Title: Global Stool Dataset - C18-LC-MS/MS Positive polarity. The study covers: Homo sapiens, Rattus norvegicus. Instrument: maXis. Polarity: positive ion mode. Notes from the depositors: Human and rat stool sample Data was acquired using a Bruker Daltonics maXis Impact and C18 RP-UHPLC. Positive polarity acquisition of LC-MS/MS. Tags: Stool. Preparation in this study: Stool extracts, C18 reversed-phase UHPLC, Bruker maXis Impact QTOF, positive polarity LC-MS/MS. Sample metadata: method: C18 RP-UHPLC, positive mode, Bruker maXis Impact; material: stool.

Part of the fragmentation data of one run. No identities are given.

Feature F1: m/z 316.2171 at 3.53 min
# S (over 25%)
157.1302
# M (5 to 25%)
298.1039 270.1033 245.1809 199.1768 188.0640 185.1277 164.0674 158.1329 153.0640 146.0559 132.1015 132.0753 129.0968 120.0784
# W (up to 5%)
297.0837 296.1284 273.1201 272.1150 256.0802 230.1165 219.1075 213.1004 211.1141 202.0827 197.1198 191.0641 182.1136 160.0790 158.1130 156.0591 151.0695 150.0508 138.9837 122.0581 111.0753

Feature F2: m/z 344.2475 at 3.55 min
# S (over 25%)
187.1417 185.1622 146.0562
# M (5 to 25%)
342.1604 297.1100 285.0723 281.0735 267.0596 265.0829 263.0642 253.0822 249.1199 245.1814 239.0671 233.1473 231.1665 229.1498 224.0705 214.1149 213.1534 207.1069 199.1757 186.1626 185.0987 184.1321 183.1462 153.0658 147.0399 142.1207 139.0376 132.1007 132.0050 129.0974 120.0788 107.0445 96.0422

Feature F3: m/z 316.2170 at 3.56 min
# S (over 25%)
157.1299
# M (5 to 25%)
314.1167 301.1458 300.1529 271.1353 255.1339 245.1783 243.1092 243.0534 242.0510 240.0993 238.0976 237.0917 234.1072 227.1044 213.0544 205.1197 205.0887 200.0658 198.1048 193.0813 188.0676 185.1242 180.1017 175.0787 165.0570 160.0779 148.0650 146.0567 136.0749 132.1002 129.0997 128.0690 126.0905 120.0817 103.0556

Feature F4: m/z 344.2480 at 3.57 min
# S (over 25%)
229.1505 187.1404 185.1609
# M (5 to 25%)
342.1411 297.1806 297.1108 281.0701 269.0915 268.0590 267.0610 265.0809 263.0677 257.0903 245.1828 241.0904 239.0636 233.1450 230.1574 226.0838 215.1311 213.1582 207.1079 186.1648 184.1320 183.1478 164.0638 163.0589 163.0367 159.0889 147.0421 146.0564 143.0577 142.1224 132.0990 130.0642 120.0787

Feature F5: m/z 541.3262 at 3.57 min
# S (over 25%)
229.1505 171.1090 157.1320 143.1144
# M (5 to 25%)
538.2335 418.1666 417.1603 339.1966 315.1636 313.1815 313.1125 302.2047 301.1033 277.1110 245.1084 244.1224 231.1118 231.0892 225.1122 215.1346 213.0898 209.0889 208.1084 203.0965 200.1365 187.1062 187.0577 185.1226 181.0893 173.1266 162.0823 147.0747 136.0728 120.0801 110.0686 101.0691

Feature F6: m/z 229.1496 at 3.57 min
# S (over 25%)
199.0834 181.0733 154.0621
# M (5 to 25%)
209.0655 200.0881 182.0772 180.0648 179.0575 155.0640 151.1082 134.0595 133.0978 128.0600 110.0566
# W (up to 5%)
221.0199 215.0840 211.0838 194.1131 186.0472 182.1501 170.0585 166.1171 160.1094 153.0505 149.0927 127.0516 126.1172 126.0525 117.0592 115.0558 109.0639 107.0821 105.0684 95.1138 91.0551 49.0418

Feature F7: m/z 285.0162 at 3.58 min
# S (over 25%)
156.0090 108.0429
# M (5 to 25%)
157.0100 130.0142 109.0468 92.0480
# W (up to 5%)
219.0377 182.0150 158.0072 132.0128 93.0525

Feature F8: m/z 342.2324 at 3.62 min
# S (over 25%)
229.1501
# M (5 to 25%)
340.1934 340.1500 326.1182 324.1173 296.1697 281.0777 273.1159 250.1356 244.0988 230.1512 215.1295 214.1087 197.1283 197.0500 195.1423 185.1590 183.1431 183.1045 181.1293 171.1061 166.0804 166.0428 164.0685 163.0839 144.0760 136.0737 134.0567 132.1002 132.0745 130.0640 124.0774 122.0960 120.0779 114.0534 110.0699

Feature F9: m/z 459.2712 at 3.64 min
# S (over 25%)
456.1889 325.1010 310.1425 283.0911 267.1123 265.1098 247.1036 231.1648 229.1514 229.1168 218.0871 217.1241 217.0764 216.1351 215.1346 201.1207 189.0821 187.1397 177.0488 171.0718 151.0592 136.0735 133.0842 120.0777
# M (5 to 25%)
320.1109 314.1544 284.0933 271.1039 232.1297 227.0806 217.1486 193.0950 183.1080 140.1003 130.1151 102.0535

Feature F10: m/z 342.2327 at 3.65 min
# S (over 25%)
229.1503 197.0966 196.0935
# M (5 to 25%)
340.1852 340.1459 326.0976 325.0826 324.1410 281.0757 253.0900 252.0930 242.1323 228.0945 221.1298 213.0927 200.1762 199.1743 199.0644 198.1015 198.0824 188.0632 185.1606 183.1461 179.0167 165.0726 164.0706 151.0801 138.0925 137.0750 136.0733 130.0633 129.0963 122.0574 120.0791 116.0654 110.0699

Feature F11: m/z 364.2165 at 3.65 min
# S (over 25%)
362.1918 362.1627 218.0775 215.1347 200.1011 182.0910 171.1472 166.0838 163.0362 161.0580 136.0729 135.0430 129.0993 120.0782 110.0695
# M (5 to 25%)
347.1093 344.1050 300.1227 264.1341 263.1337 263.1017 239.1004 230.0866 220.0594 203.0631 201.1066 187.0890 177.1149 173.1285 170.1145 167.0803 156.0137 149.0679 143.0833 138.0911 121.0798

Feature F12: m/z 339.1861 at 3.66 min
# S (over 25%)
197.0786 196.0936
# M (5 to 25%)
194.1131 182.0780 181.0939 164.0678 151.0726 136.0734 126.0899
# W (up to 5%)
229.1496 198.0811 165.0508 163.0836 137.0780 137.0587 122.0583

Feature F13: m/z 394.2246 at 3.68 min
# S (over 25%)
235.1386 234.1184 175.0822 136.0729 120.0787
# M (5 to 25%)
392.1894 374.1573 333.0902 300.1171 286.0215 275.1170 274.1211 271.1354 246.1088 236.1367 218.0906 217.0946 216.1078 214.1036 200.0666 199.1435 189.1005 184.0390 180.1013 172.0716 171.1467 164.0976 163.0352 132.0973 132.0791 131.0648 130.0635 129.1001 124.0713 110.0693 103.0522

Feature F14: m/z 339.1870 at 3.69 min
# S (over 25%)
197.0782 196.0937
# M (5 to 25%)
182.0778 181.0942 164.0679 163.0836 151.0728 137.0797 136.0734 126.0894
# W (up to 5%)
229.1492 198.0819 194.1134 166.1209 165.0517 154.0858 150.0899 137.0555 120.0783 108.0797

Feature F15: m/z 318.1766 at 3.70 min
# S (over 25%)
188.0675 170.0575 159.0894 146.0576 144.0781 132.0779
# M (5 to 25%)
316.1241 303.1608 301.1505 299.1368 291.0927 271.1034 243.1400 205.0930 200.0651 189.0705 187.0782 182.0803 180.0952 176.0687 166.0869 164.0712 161.0916 160.0937 160.0738 158.0821 149.0596 143.0677 142.0628 141.1026 131.0661 130.0636 129.1023 118.0624 115.0529 110.0710

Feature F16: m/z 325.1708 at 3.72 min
# S (over 25%)
164.0679 136.0743
# M (5 to 25%)
323.1934 182.0778 165.0701
# W (up to 5%)
250.1049 224.1277 223.1406 222.1070 181.0942 137.0769 130.0617 126.0888

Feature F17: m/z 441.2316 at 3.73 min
# S (over 25%)
316.1494
# M (5 to 25%)
439.1885 317.1524 244.1262 243.1214 215.1346
# W (up to 5%)
441.2362 380.1451 369.1893 344.1295 342.1405 318.1547 298.1390 283.1542 270.1498 256.1324 253.1121 250.1521 249.1149 239.1005 237.1209 228.0960 206.1142 201.0814 199.1784 197.0935 182.0826 181.0924 180.1013 178.0772 173.0919 164.0677 141.0624 136.0746 129.1028 102.0554

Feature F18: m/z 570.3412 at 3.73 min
# S (over 25%)
245.1094 213.1574 185.1634
# M (5 to 25%)
552.1999 414.1086 358.1910 347.1544 347.1107 335.1292 285.0121 271.1189 258.0981 254.1343 246.1170 230.1169 229.1508 227.1681 227.0898 215.1372 212.0687 207.1086 199.1751 197.1206 187.1029 183.1463 183.0863 182.0778 180.0967 164.0664 159.0889 156.0078 155.0659 148.0568 136.0714 129.1002 120.0782

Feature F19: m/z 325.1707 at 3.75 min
# S (over 25%)
164.0681 136.0738
# M (5 to 25%)
182.0783 165.0706 137.0765
# W (up to 5%)
208.1304 126.0889 122.0564

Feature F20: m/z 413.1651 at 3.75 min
# S (over 25%)
291.0935 245.0884 190.0831
# M (5 to 25%)
292.0960 273.0818 272.1227 261.1194 247.1043 246.0903 235.1040 218.0768 217.0935 200.0676 191.0862 188.0667 176.0680 172.0725 171.0888 164.0680 146.0942 144.0785 133.0632 132.0789 118.0631 115.0533
# W (up to 5%)
413.1708 234.1045 216.0605 173.1042 162.0884 160.0731 136.0749 131.0697 130.0633 120.0783 117.0672

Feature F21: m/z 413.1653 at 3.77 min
# S (over 25%)
291.0937 245.0877 190.0833
# M (5 to 25%)
292.0967 273.0801 261.1187 247.1036 235.1035 218.0803 217.0935 191.0857 176.0676 173.1049 172.0724 164.0671 146.0947 144.0785 133.0620 132.0785 130.0628 118.0639 115.0533
# W (up to 5%)
293.0990 246.0898 229.1532 216.0600 200.0657 199.0845 188.0668 171.0884 162.0883 161.1050 160.0721 145.0808 131.0712 117.0683

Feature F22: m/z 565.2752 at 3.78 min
# S (over 25%)
565.2750
# M (5 to 25%)
219.1490 182.0746 120.0774
# W (up to 5%)
563.2592 548.2533 546.2491 485.1680 399.1622 388.1035 361.1768 356.1071 339.1295 325.0875 306.1858 286.0954 251.0973 230.1102 226.1162 225.1134 217.0981 215.1368 201.1215 189.1099 183.1122 181.1118 177.1023 164.0679 159.0876 159.0776 156.0058 155.1529 137.0602 136.0737 130.0423 129.1008

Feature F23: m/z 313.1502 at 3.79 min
# S (over 25%)
120.0791
# M (5 to 25%)
267.1759 243.0625 197.0531 166.0853 121.0830 103.0528
# W (up to 5%)
313.1514 276.0805 269.1020 268.1181 268.0924 253.0944 251.0739 249.1223 244.0593 237.1339 227.0649 225.0556 215.0783 211.0870 197.0792 191.1166 188.0702 186.0899 185.1297 183.1156 165.0674 157.1283 155.0811 151.0711 149.0593 141.1004 132.1002 123.0438 122.0563

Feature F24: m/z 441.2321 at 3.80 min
# S (over 25%)
316.1498
# M (5 to 25%)
317.1541 244.1248 243.1224 229.1511 187.1400
# W (up to 5%)
441.2321 318.1523 299.1273 298.1388 242.1125 239.1018 230.1526 185.1606 126.0896

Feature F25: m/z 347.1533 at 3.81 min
# S (over 25%)
347.1558 285.0699 270.0506 267.0635 157.1319 120.0790 110.0715
# M (5 to 25%)
345.1433 309.0784 299.0983 287.0796 286.0764 271.0581 268.0677 249.1574 249.1245 247.1407 242.0536 230.0794 218.0687 213.1324 209.1072 204.0608 185.1236 180.0980 176.0586 176.0405 166.0850 159.0921 150.0517 149.0685 147.0889 147.0428 138.0909 130.0661 123.0452

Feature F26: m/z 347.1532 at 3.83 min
# S (over 25%)
347.1540 329.1098 299.1220 285.0696 271.0521 270.0480 268.0615 267.0590 251.0701 248.1352 247.1427 237.1258 234.1081 222.0616 204.0635 202.0875 200.1377 180.0998 176.1036 176.0460 173.1234 165.0561 157.1299 156.0714 150.0541 147.0874 136.0715 129.0990 120.0775 110.0690
# M (5 to 25%)
287.0780 249.0522 225.1017 189.0710 187.1373 132.1048

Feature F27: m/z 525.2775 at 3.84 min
# S (over 25%)
525.2800 279.1303 215.1366 136.0737 120.0803
# M (5 to 25%)
523.2427 523.2278 523.1902 523.1768 522.2844 522.1915 510.1761 505.1894 412.1779 326.2009 312.1860 295.1626 293.1119 263.1372 249.1159 243.1260 231.0947 229.1228 227.1125 220.0963 218.1473 210.1076 203.1004 201.1198 200.1338 192.0961 185.1641 182.0772 152.0709 143.1140 110.0691

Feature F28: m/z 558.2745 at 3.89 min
# S (over 25%)
558.2754 410.2224 392.2114 277.1888 206.1144 188.0893
# M (5 to 25%)
556.2304 468.2767 425.2371 411.2234 393.2067 278.1906 259.1703 230.1082 229.1497 228.1291 223.1402 220.1273 217.1163 215.1342 207.1160 205.1317 201.1230 159.0893 142.0831 136.0750 128.0702 120.0793 107.0482 98.0948
# W (up to 5%)
555.2382 245.1123 231.0950 213.1553 185.1606 180.0979

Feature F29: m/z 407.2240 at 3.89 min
# S (over 25%)
249.1205 231.1100 197.1253 196.1416 120.0788
# M (5 to 25%)
407.2253 405.2052 405.1586 391.1591 389.2143 347.2115 330.2087 329.2047 265.1281 241.0921 227.1324 223.1036 216.1208 214.1501 204.1002 196.0883 191.1179 186.0886 180.0977 177.0600 169.1334 166.0808 164.0694 162.0829 159.0905 152.1036 150.0500 141.0647 139.0374 136.0738 103.0536

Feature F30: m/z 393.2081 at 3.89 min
# S (over 25%)
234.1209 175.0844 136.0734 130.0638 120.0791
# M (5 to 25%)
391.1688 291.0401 285.1074 279.1641 272.0927 271.1426 270.1386 263.1371 253.1257 251.1334 238.0802 233.1120 217.0950 211.0806 208.0951 202.0790 200.0678 189.0994 183.1090 181.1020 180.1008 177.0983 172.0735 166.0842 162.0914 146.0596 144.0779 132.1019 129.0994 121.0823 103.0549

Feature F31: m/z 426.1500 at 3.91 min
# S (over 25%)
426.1494 150.0536
# M (5 to 25%)
424.1768 409.1399 408.1376 288.0819 276.0821 263.1360 235.1414 234.0708 229.1508 192.0647 151.0582 136.0739 133.0625 122.0577 120.0789
# W (up to 5%)
410.1544 399.2011 390.1326 380.1468 377.1223 289.0899 270.0709 264.1361 258.0684 181.0930 180.0993 173.1263 164.0695 160.0737 139.0375 134.0602 123.0651 116.0705 110.0682

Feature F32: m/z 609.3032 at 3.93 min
# S (over 25%)
609.3024
# W (up to 5%)
607.3005 607.2150 486.1608 362.1700 345.1319 303.1637 298.1047 292.0931 279.1324 273.0888 271.1325 263.1401 263.0971 251.1555 248.1455 247.1404 245.0749 235.1037 234.1274 233.1562 229.1536 223.1459 215.1353 205.0906 203.0946 197.1274 188.0719 187.1038 180.0987 147.0754 136.0726 129.1015 120.0799 116.0741 110.0696

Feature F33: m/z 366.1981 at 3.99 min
# S (over 25%)
173.1258
# M (5 to 25%)
364.2177 304.1661 267.1227 239.1359 201.1227 194.1040 180.0989 178.0838 174.1295 166.0844 161.1001 149.0627 138.0927 128.1070 120.0801 99.0409
# W (up to 5%)
323.1377 316.1336 269.0770 243.1183 237.1262 216.0984 207.1111 204.0928 163.0378 161.0524 155.1142 155.0803 152.0648 139.0391 134.0578 132.0782 130.0842 119.0442 103.0521

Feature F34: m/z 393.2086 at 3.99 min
# S (over 25%)
391.1887 208.0960 200.1361 183.1108 180.0986 166.0849 155.1128 141.1021 120.0786
# M (5 to 25%)
377.1462 330.1762 315.1413 291.1218 279.1631 250.1059 249.1203 247.1324 238.1042 233.0881 232.0896 231.1103 224.1102 210.1115 202.0878 192.0955 191.0309 187.1041 186.1243 179.0905 175.0809 172.0723 138.0915 136.0740 129.1010 121.0834 103.0528

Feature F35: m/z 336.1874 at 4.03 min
# S (over 25%)
166.0839 143.1161 120.0794
# M (5 to 25%)
334.2133 316.1201 301.1491 262.1386 261.1121 256.0912 229.0781 219.1434 214.1074 209.1223 203.0721 202.0797 196.0942 194.0532 190.0924 184.0601 180.0617 177.0988 172.0698 171.1080 171.0792 155.0701 152.0668 148.0743 144.1182 137.0575 136.0727 134.0595 131.0472 125.0220 122.0693 121.0820 103.0512

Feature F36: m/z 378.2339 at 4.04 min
# S (over 25%)
185.1621 166.0847 120.0796
# M (5 to 25%)
279.1659 274.1051 266.1521 265.1514 263.1337 249.1570 235.1413 233.1562 229.1465 219.1449 217.1316 213.1535 187.1418 186.1660 180.0979 176.1047 174.0928 164.0664 139.0351 138.0895 132.0995 129.1010 121.0829 103.0540
# W (up to 5%)
376.1774 362.1620 319.1615 318.0916 292.1162 245.1233 235.0866 221.1241 149.0569

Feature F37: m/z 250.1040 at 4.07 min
# S (over 25%)
121.0271
# M (5 to 25%)
130.0847 122.0299
# W (up to 5%)
194.0547 189.0600 181.1080 180.0995 169.0983 160.0744 146.0933 146.0675 120.0807 115.9587 111.0433 93.0306

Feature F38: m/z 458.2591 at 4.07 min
# S (over 25%)
307.1971 182.1160 180.0987 152.0681 136.1090 134.0579
# M (5 to 25%)
456.2510 456.1892 333.1739 308.2023 305.1817 301.0745 247.1776 245.1241 239.1734 229.1511 229.1187 228.1300 226.1176 216.0988 215.0963 207.1150 201.1185 187.1046 183.1146 166.0837 154.0847 153.0691 150.0521 143.1168 136.0747 135.0624 133.0708 124.0731 122.0944 120.0745

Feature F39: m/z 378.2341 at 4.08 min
# S (over 25%)
346.1460 345.1428 233.1611 217.1307 213.0991 185.1615 120.0793
# M (5 to 25%)
376.1624 376.1272 317.1379 287.1349 285.1211 273.1175 272.1146 270.1059 265.1524 263.1358 245.1203 235.1091 234.1602 229.1502 227.1132 226.0735 224.1039 221.1212 214.1057 191.0802 189.0556 180.0989 177.1053 172.1114 166.0839 165.0197 132.0993 121.0803 110.0694

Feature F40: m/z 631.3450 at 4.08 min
# S (over 25%)
629.3030 533.1431 361.1338 334.1156 305.1651 302.1352 300.1531 294.1414 277.1117 264.1608 247.1064 245.1097 235.1100 224.1185 224.0901 219.1266 201.1166 187.1418 187.1026 187.0650 185.1609 185.0830 183.1219 180.1002 173.1252 171.1119 170.0584 156.0731 155.0690 137.0621 136.0742 133.0841 129.1028 120.0765 111.0422 110.0664
